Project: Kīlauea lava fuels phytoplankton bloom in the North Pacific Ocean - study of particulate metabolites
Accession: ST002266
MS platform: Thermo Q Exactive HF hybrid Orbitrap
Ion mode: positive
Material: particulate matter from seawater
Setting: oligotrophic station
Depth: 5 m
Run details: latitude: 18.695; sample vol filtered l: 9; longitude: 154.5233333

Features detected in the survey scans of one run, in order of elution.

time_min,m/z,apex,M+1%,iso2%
0.70,686.583,7.6e5,-,-
0.70,548.671,7.5e5,-,-
0.70,664.589,7.3e5,-,-
0.70,744.541,7.2e5,-,-
0.70,342.779,7.1e5,-,-
0.70,606.630,6.8e5,-,-
0.70,516.656,6.4e5,-,-
0.70,742.545,6.4e5,-,-
0.70,720.550,5.7e5,-,-
0.70,225.926,5.5e5,-,-
0.70,446.717,5.4e5,-,-
0.70,260.833,5.2e5,-,-
0.70,277.098,5.1e5,-,-
0.70,740.547,5.0e5,-,-
0.70,283.885,4.4e5,-,-
0.70,285.882,4.3e5,-,-
0.70,504.692,4.3e5,-,-
0.70,446.734,4.1e5,-,-
0.70,608.627,3.9e5,-,-
0.70,718.553,3.7e5,-,-
0.70,185.978,3.7e5,-,-
0.71,574.703,8.7e5,-,-
0.71,556.703,8.5e5,-,-
0.71,494.750,8.2e5,-,-
0.71,440.786,8.2e5,-,-
0.71,454.748,7.8e5,-,-
0.71,752.573,7.4e5,-,-
0.71,682.589,7.1e5,-,-
0.71,672.621,7.0e5,-,-
0.71,336.852,7.0e5,-,-
0.71,406.772,6.7e5,-,-
0.71,692.618,6.7e5,-,-
0.71,210.906,6.6e5,-,-
0.71,377.146,6.5e5,-,-
0.71,632.662,6.4e5,-,-
0.71,504.779,6.1e5,-,-
0.71,446.820,6.0e5,-,-
0.71,278.875,5.9e5,-,-
0.71,444.737,5.9e5,-,-
0.71,466.729,5.8e5,-,-
0.71,270.861,5.7e5,-,-
0.71,622.633,5.6e5,-,-
0.71,396.790,5.5e5,-,-
0.71,670.623,5.5e5,-,-
0.71,386.778,5.4e5,-,-
0.71,348.814,5.3e5,-,-
0.71,696.612,5.2e5,-,-
0.71,580.695,4.8e5,-,-
0.71,169.964,4.5e5,-,-
0.71,280.890,4.2e5,-,-
0.71,732.576,3.8e5,-,-
0.71,404.821,8.3e5,-,-
0.71,352.897,8.2e5,-,-
0.71,247.165,7.5e5,-,-
0.71,506.776,7.4e5,-,-
0.71,644.688,7.2e5,-,-
0.71,290.866,7.1e5,-,-
0.71,220.934,7.0e5,-,-
0.71,448.817,6.7e5,-,-
0.71,564.735,6.7e5,-,-
0.71,348.825,6.2e5,-,-
0.71,390.859,6.2e5,-,-
0.71,622.693,6.0e5,-,-
0.71,542.680,5.1e5,-,-
0.71,552.709,5.0e5,-,-
0.71,406.784,4.4e5,-,-
0.71,416.794,3.5e5,-,-
0.72,408.781,4.2e5,-,-
0.72,348.807,4.2e5,-,-
0.72,124.037,3.9e5,-,-
0.72,165.089,3.8e5,-,-
0.72,273.916,3.7e5,-,-
0.72,148.061,6.8e5,-,-
0.72,136.047,6.0e5,-,-
0.72,232.908,5.8e5,-,-
0.72,271.919,4.6e5,-,-
0.72,350.822,3.6e5,-,-
0.72,288.851,3.4e5,-,-
0.72,298.880,3.4e5,-,-
0.72,170.068,3.2e5,-,-
0.72,292.863,2.8e5,-,-
0.73,160.097,6.3e5,-,-
0.73,408.762,4.3e5,-,-
0.73,662.531,4.0e5,-,-
0.73,250.051,3.3e5,-,-
0.73,185.023,3.1e5,-,-
0.73,350.804,2.8e5,-,-
0.73,236.149,8.0e5,-,-
0.73,117.055,8.0e5,-,-
0.73,123.115,7.1e5,-,-
0.73,396.755,4.7e5,-,-
0.73,426.677,4.6e5,-,-
0.73,270.964,4.6e5,-,-
0.73,290.848,4.4e5,-,-
0.73,472.652,3.9e5,-,-
0.73,398.734,3.9e5,-,-
0.73,250.840,3.5e5,-,-
0.73,178.865,3.4e5,-,-
0.73,338.857,3.3e5,-,-
0.73,291.069,3.1e5,-,-
0.73,598.598,2.9e5,-,-
0.73,304.828,2.7e5,-,-
0.74,112.051,8.2e5,-,-
0.74,530.611,5.3e5,-,-
0.74,586.573,4.8e5,-,-
0.74,116.071,4.5e5,-,-
0.74,582.578,4.4e5,-,-
0.74,464.664,4.4e5,-,-
0.74,484.636,4.4e5,-,-
0.74,175.913,3.1e5,-,-
0.74,238.821,3.0e5,-,-
0.74,504.631,3.0e5,-,-
0.74,722.487,2.5e5,-,-
0.74,602.576,2.4e5,-,-
0.74,394.818,5.1e5,-,-
0.74,700.493,4.8e5,-,-
0.74,702.490,4.8e5,-,-
0.74,424.680,4.5e5,-,-
0.74,642.534,4.4e5,-,-
0.74,414.694,4.1e5,-,-
0.74,190.107,4.0e5,-,-
0.74,704.487,4.0e5,-,-
0.74,356.735,3.9e5,-,-
0.74,454.714,3.9e5,-,-
0.74,351.744,3.8e5,-,-
0.74,129.023,3.7e5,-,-
0.74,542.594,3.6e5,-,-
0.74,121.032,3.6e5,-,-
0.74,516.666,3.5e5,-,-
0.74,544.591,3.2e5,-,-
0.74,311.817,3.1e5,-,-
0.74,646.528,3.0e5,-,-
0.74,364.725,2.8e5,-,-
0.74,340.775,2.8e5,-,-
0.74,114.078,2.7e5,-,-
0.74,640.537,2.7e5,-,-
0.74,698.496,2.6e5,-,-
0.74,574.625,2.4e5,-,-
0.74,191.074,2.3e5,-,-
0.74,452.777,2.3e5,-,-
0.75,336.859,6.5e5,-,-
0.75,456.711,5.5e5,-,-
0.75,310.760,4.9e5,-,-
0.75,231.971,4.5e5,-,-
0.75,458.708,3.9e5,-,-
0.75,338.778,3.7e5,-,-
0.75,514.669,3.6e5,-,-
0.75,321.846,3.6e5,-,-
0.75,588.570,3.4e5,-,-
0.75,400.749,3.4e5,-,-
0.75,174.112,3.2e5,-,-
0.75,540.597,3.2e5,-,-
0.75,342.791,3.1e5,-,-
0.75,482.638,3.1e5,-,-
0.75,295.783,2.4e5,-,-
0.75,192.123,2.4e5,-,-
0.75,189.123,2.4e5,-,-
0.75,384.789,2.4e5,-,-
0.75,454.774,2.3e5,-,-
0.75,336.781,2.2e5,-,-
0.75,414.711,2.0e5,-,-
0.75,209.084,7.1e5,-,-
0.75,278.901,6.8e5,-,-
0.75,398.752,6.6e5,-,-
0.75,185.092,5.1e5,-,-
0.75,347.145,4.9e5,-,-
0.75,149.063,4.4e5,-,-
0.75,139.143,3.8e5,-,-
0.75,396.815,3.6e5,-,-
0.75,346.888,3.5e5,-,-
0.75,522.623,3.1e5,-,-
0.75,223.064,2.8e5,-,-
0.75,196.875,2.4e5,-,-
0.75,289.833,2.4e5,-,-
0.75,272.962,2.3e5,-,-
0.75,504.701,2.0e5,-,-
0.76,215.016,8.0e5,-,-
0.76,175.108,6.0e5,-,-
0.76,306.766,4.4e5,-,-
0.76,368.719,4.2e5,-,-
0.76,444.745,4.1e5,-,-
0.76,187.108,3.9e5,-,-
0.76,158.104,3.3e5,-,-
0.76,254.834,3.2e5,-,-
0.76,294.885,3.2e5,-,-
0.76,210.856,2.6e5,-,-
0.76,442.748,2.5e5,-,-
0.76,512.654,2.4e5,-,-
0.76,600.553,2.2e5,-,-
0.76,422.683,2.2e5,-,-
0.76,313.814,2.1e5,-,-
0.76,446.742,2.0e5,-,-
0.76,216.940,1.7e5,-,-
0.76,289.139,5.2e5,-,-
0.76,454.978,3.9e5,-,-
0.76,328.749,3.0e5,-,-
0.76,304.914,3.0e5,-,-
0.76,158.081,2.4e5,-,-
0.76,281.898,2.3e5,-,-
0.76,227.923,2.2e5,-,-
0.76,760.449,1.7e5,-,-
0.76,198.011,1.7e5,-,-
0.77,142.052,8.5e5,-,-
0.77,268.079,7.1e5,-,-
0.77,291.105,4.9e5,-,-
0.77,122.547,4.6e5,-,-
0.77,118.123,4.1e5,-,-
0.77,116.002,4.1e5,-,-
0.77,262.933,3.7e5,-,-
0.77,229.043,3.7e5,-,-
0.77,330.746,2.7e5,-,-
0.77,163.012,2.5e5,-,-
0.77,446.663,1.7e5,-,-
0.77,127.073,5.3e5,-,-
0.77,260.936,5.2e5,-,-
0.77,207.069,4.5e5,-,-
0.77,160.037,4.1e5,-,-
0.77,182.067,3.6e5,-,-
0.77,248.952,3.3e5,-,-
0.77,191.054,3.1e5,-,-
0.77,247.948,2.8e5,-,-
0.77,273.094,2.3e5,-,-
0.77,167.074,2.1e5,-,-
0.77,145.001,1.9e5,-,-
0.77,118.992,1.8e5,-,-
0.77,185.031,1.8e5,-,-
0.78,160.020,2.1e5,-,-
0.78,186.028,2.0e5,-,-
0.78,148.043,1.9e5,-,-
0.78,221.942,1.8e5,-,-
0.78,115.958,1.8e5,-,-
0.78,145.108,1.8e5,-,-
0.78,310.862,1.7e5,-,-
0.78,183.036,3.0e5,-,-
0.78,337.823,1.8e5,-,-
0.79,186.113,7.1e5,-,-
0.79,270.869,3.6e5,-,-
0.79,124.087,2.8e5,-,-
0.79,369.051,2.6e5,-,-
0.79,502.704,2.6e5,-,-
0.79,214.943,2.5e5,-,-
0.79,156.102,2.2e5,-,-
0.79,413.014,2.2e5,-,-
0.79,108.045,1.6e5,-,-
0.79,632.584,1.6e5,-,-
0.79,600.553,1.5e5,-,-
0.79,141.066,6.8e5,-,-
0.79,102.092,5.6e5,-,-
0.79,326.831,3.0e5,-,-
0.79,386.786,3.0e5,-,-
0.79,391.032,2.8e5,-,-
0.79,328.828,2.5e5,-,-
0.79,560.663,2.2e5,-,-
0.79,265.131,2.1e5,-,-
0.79,238.853,2.0e5,-,-
0.79,284.832,1.6e5,-,-
0.80,224.876,7.1e5,-,-
0.80,296.812,1.6e5,-,-
0.80,180.894,4.6e5,-,-
0.80,129.052,3.5e5,-,-
0.80,130.050,3.3e5,-,-
0.80,148.097,1.8e5,-,-
0.80,129.091,1.5e5,-,-
0.80,292.864,1.3e5,-,-
0.81,161.063,7.7e5,-,-
0.81,185.942,1.3e5,-,-
0.81,213.036,2.3e5,-,-
0.81,207.142,2.1e5,-,-
0.81,236.998,1.9e5,-,-
0.81,338.960,1.3e5,-,-
0.82,212.074,5.9e5,-,-
0.82,204.123,4.5e5,-,-
0.82,166.916,3.5e5,-,-
0.82,168.102,3.2e5,-,-
0.82,130.098,3.1e5,-,-
0.82,229.958,4.3e5,-,-
0.82,192.160,2.6e5,-,-
0.82,125.096,1.9e5,-,-
0.82,422.683,1.3e5,-,-
0.82,258.981,1.2e5,-,-
0.83,253.938,1.1e5,-,-
0.83,210.913,1.1e5,-,-
0.83,228.924,7.2e5,15,-
0.83,268.872,7.0e5,-,-
0.83,226.891,1.7e5,-,-
0.83,297.933,1.5e5,-,-
0.83,244.902,1.4e5,-,-
0.83,310.863,1.3e5,-,-
0.84,207.069,4.3e5,-,-
0.84,99.056,2.6e5,-,-
0.84,267.918,2.4e5,-,-
0.84,306.852,2.3e5,-,-
0.84,284.850,2.1e5,-,-
0.84,177.132,1.6e5,-,-
0.84,364.811,1.6e5,-,-
0.84,141.091,1.5e5,-,-
0.84,120.023,1.2e5,-,-
0.84,119.036,1.2e5,-,-
0.84,126.041,1.1e5,-,-
0.84,111.541,9.4e4,-,-
0.84,102.055,8.8e4,-,-
0.84,245.936,2.4e5,-,-
0.84,168.096,2.0e5,-,-
0.84,352.845,1.9e5,-,-
0.84,313.911,1.6e5,-,-
0.85,94.547,7.6e5,-,-
0.85,122.060,2.8e5,-,-
0.86,150.078,4.8e5,-,-
0.86,127.112,8.7e4,-,-
0.86,268.079,5.1e5,-,-
0.86,223.064,1.7e5,-,-
0.86,196.097,1.3e5,-,-
0.87,205.089,3.8e5,-,-
0.87,218.139,1.8e5,-,-
0.87,228.098,1.6e5,-,-
0.87,146.093,1.5e5,-,-
0.87,290.061,1.3e5,-,-
0.87,215.089,1.0e5,-,-
0.87,125.079,4.6e5,-,-
0.87,284.870,2.4e5,-,-
0.87,162.007,1.8e5,-,-
0.87,177.058,1.3e5,-,-
0.87,109.065,7.6e4,-,-
0.88,307.083,7.6e5,-,-
0.88,228.134,3.7e5,-,-
0.88,113.060,2.2e5,-,-
0.88,97.065,1.6e5,-,-
0.88,239.917,8.3e4,-,-
0.88,204.995,7.7e4,-,-
0.88,172.133,6.8e5,-,-
0.88,102.971,5.4e5,-,-
0.88,97.077,3.8e5,-,-
0.88,168.565,3.4e5,-,-
0.88,260.197,2.3e5,-,-
0.88,99.045,2.0e5,-,-
0.88,120.981,1.9e5,-,-
0.88,143.107,1.8e5,-,-
0.88,156.014,1.2e5,-,-
0.88,197.992,1.2e5,-,-
0.88,169.097,1.2e5,-,-
0.88,222.920,1.1e5,-,-
0.88,238.067,1.1e5,-,-
0.88,130.024,1.0e5,-,-
0.88,157.122,1.0e5,-,-
0.88,223.939,9.4e4,-,-
0.88,213.077,7.3e4,-,-
0.89,189.076,8.5e5,-,-
0.89,204.079,8.4e5,-,-
0.89,182.118,8.3e5,-,-
0.89,182.067,6.7e5,-,-
0.89,184.133,6.3e5,-,-
0.89,130.050,5.9e5,-,-
0.89,158.154,4.8e5,-,-
0.89,206.076,3.3e5,-,-
0.89,101.108,3.2e5,-,-
0.89,105.004,2.9e5,-,-
0.89,173.100,2.3e5,-,-
0.89,212.128,2.0e5,-,-
0.89,373.099,1.8e5,-,-
0.89,96.045,1.5e5,-,-
0.89,107.086,9.9e4,-,-
0.89,240.123,9.8e4,-,-
0.89,216.094,9.5e4,-,-
0.89,110.060,9.3e4,-,-
0.89,351.117,4.9e5,-,-
0.89,242.150,4.2e5,-,-
0.89,317.135,3.2e5,-,-
0.89,183.077,3.1e5,-,-
0.89,258.145,2.4e5,-,-
0.89,101.060,2.2e5,-,-
0.89,126.066,1.8e5,-,-
0.89,229.155,1.5e5,-,-
0.89,140.534,1.0e5,-,-
0.89,144.934,9.7e4,-,-
0.90,202.180,6.1e5,-,-
0.90,194.129,4.6e5,-,-
0.90,127.033,2.5e5,-,-
0.90,330.936,2.4e5,-,-
0.90,250.600,2.2e5,-,-
0.90,248.961,2.1e5,-,-
0.90,260.946,2.1e5,-,-
0.90,137.059,2.0e5,-,-
0.90,284.925,1.4e5,-,-
0.90,231.027,1.2e5,-,-
0.90,362.881,1.1e5,-,-
0.90,388.895,1.0e5,-,-
0.90,211.042,9.1e4,-,-
0.90,338.950,8.5e4,-,-
0.90,209.045,7.2e5,-,-
0.90,246.964,6.7e5,-,-
0.90,244.014,5.8e5,-,-
0.90,191.034,5.7e5,-,-
0.90,221.084,5.5e5,-,-
0.90,308.954,4.4e5,-,-
0.90,288.192,4.1e5,-,-
0.90,243.059,3.8e5,-,-
0.90,204.160,3.8e5,-,-
0.90,224.982,2.9e5,-,-
0.90,184.980,2.7e5,-,-
0.90,246.011,2.6e5,-,-
